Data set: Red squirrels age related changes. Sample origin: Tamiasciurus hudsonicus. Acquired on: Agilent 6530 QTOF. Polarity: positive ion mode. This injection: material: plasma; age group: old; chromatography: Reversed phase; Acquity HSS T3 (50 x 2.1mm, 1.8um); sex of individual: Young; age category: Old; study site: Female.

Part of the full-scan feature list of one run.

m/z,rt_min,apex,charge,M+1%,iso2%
822.536,24.16,3.5e3,2,82,-
707.546,24.16,3.2e3,1,29,-
800.533,24.17,1.1e4,2,95,-
391.754,24.17,5.4e3,2,41,-
813.539,24.17,4.7e3,2,112,-
714.509,24.24,4.8e3,1,43,-
785.008,24.24,6.8e3,1,62,19
762.524,24.24,3.3e3,-,-,-
797.524,24.25,9.0e3,2,75,-
407.740,24.25,7.7e3,2,49,-
591.263,24.25,6.3e3,1,44,14
335.154,24.25,4.8e3,-,-,-
405.742,24.25,3.9e3,2,58,-
751.573,24.26,6.8e3,1,52,20
419.252,24.26,4.7e3,-,-,-
840.510,24.26,3.7e3,-,-,-
810.023,24.26,3.5e3,-,-,-
797.023,24.26,3.4e3,-,-,-
384.272,24.26,2.5e3,2,43,-
791.540,24.27,9.9e3,2,89,-
173.961,24.27,5.1e3,-,-,-
803.559,24.27,3.5e3,-,-,-
846.529,24.27,3.4e3,-,-,-
824.572,24.27,3.0e3,-,-,-
174.958,24.27,2.9e3,-,-,-
825.567,24.27,2.7e3,-,-,-
836.513,24.27,2.5e3,-,-,-
856.583,24.28,1.4e4,1,58,-
145.954,24.28,1.4e4,-,-,-
99.969,24.28,1.1e4,-,-,-
794.565,24.28,9.9e3,1,47,48
141.960,24.28,9.6e3,-,-,-
140.995,24.28,9.4e3,-,-,-
127.957,24.28,6.4e3,-,-,-
878.566,24.28,5.9e3,1,61,24
615.264,24.28,5.3e3,1,47,-
101.965,24.28,4.1e3,-,-,-
142.990,24.28,3.9e3,-,-,-
116.986,24.28,3.7e3,-,-,-
793.043,24.28,2.9e3,-,-,-
879.736,24.28,2.5e3,1,59,-
138.972,24.28,2.5e3,-,-,-
862.502,24.28,2.5e3,-,-,-
502.330,24.29,9.9e3,1,33,-
754.536,24.29,8.7e3,1,49,-
182.971,24.29,4.0e3,-,-,-
159.983,24.29,4.0e3,-,-,-
872.536,24.29,3.4e3,1,51,-
167.009,24.29,3.0e3,-,-,-
339.169,24.29,2.5e3,-,-,-
337.163,24.29,5.2e3,-,-,-
418.748,24.29,4.8e3,-,-,-
866.522,24.29,4.2e3,1,57,-
786.571,24.29,4.1e3,-,-,-
884.496,24.29,4.0e3,1,52,58
285.133,24.29,3.2e3,1,24,-
810.535,24.30,1.1e4,2,80,-
766.568,24.30,6.7e3,-,-,-
810.031,24.30,3.4e3,-,-,-
923.499,24.30,2.9e3,1,75,36
419.749,24.31,1.4e4,2,49,-
727.571,24.31,8.5e3,1,53,-
420.748,24.31,7.5e3,2,50,-
372.272,24.31,3.3e3,-,-,-
504.345,24.32,6.6e3,1,30,-
617.278,24.32,4.4e3,1,38,-
822.529,24.33,6.4e3,2,97,-
741.531,24.34,5.1e3,1,44,-
813.541,24.34,1.4e4,2,90,-
816.549,24.34,7.2e3,2,82,-
826.036,24.34,5.3e3,2,127,-
430.749,24.34,3.0e3,2,50,-
825.538,24.35,5.3e3,2,87,-
385.168,24.35,3.2e3,-,-,-
762.507,24.35,3.0e3,-,-,-
835.033,24.35,2.7e3,-,-,-
838.547,24.35,2.5e3,2,91,-
764.524,24.36,1.3e4,1,48,-
739.573,24.36,8.7e3,-,-,-
835.560,24.36,5.6e3,-,-,-
435.771,24.36,5.5e3,2,75,-
444.758,24.36,2.9e3,2,60,-
839.043,24.36,2.6e3,2,103,-
423.769,24.37,1.4e4,2,54,-
817.551,24.37,5.8e3,2,76,-
432.257,24.37,4.7e3,-,-,-
378.273,24.37,3.7e3,2,46,-
830.047,24.37,3.7e3,-,-,-
404.761,24.37,2.9e3,-,-,-
528.347,24.37,2.6e3,-,-,-
821.547,24.37,2.6e3,-,-,-
814.548,24.38,1.2e4,2,89,-
792.549,24.38,1.2e4,1,49,-
432.757,24.38,7.2e3,2,44,-
823.534,24.38,6.7e3,2,82,-
836.036,24.38,3.9e3,2,100,-
795.566,24.38,3.5e3,-,-,-
478.330,24.39,1.2e4,1,28,7
811.572,24.39,9.5e3,-,-,-
361.169,24.39,6.8e3,1,23,37
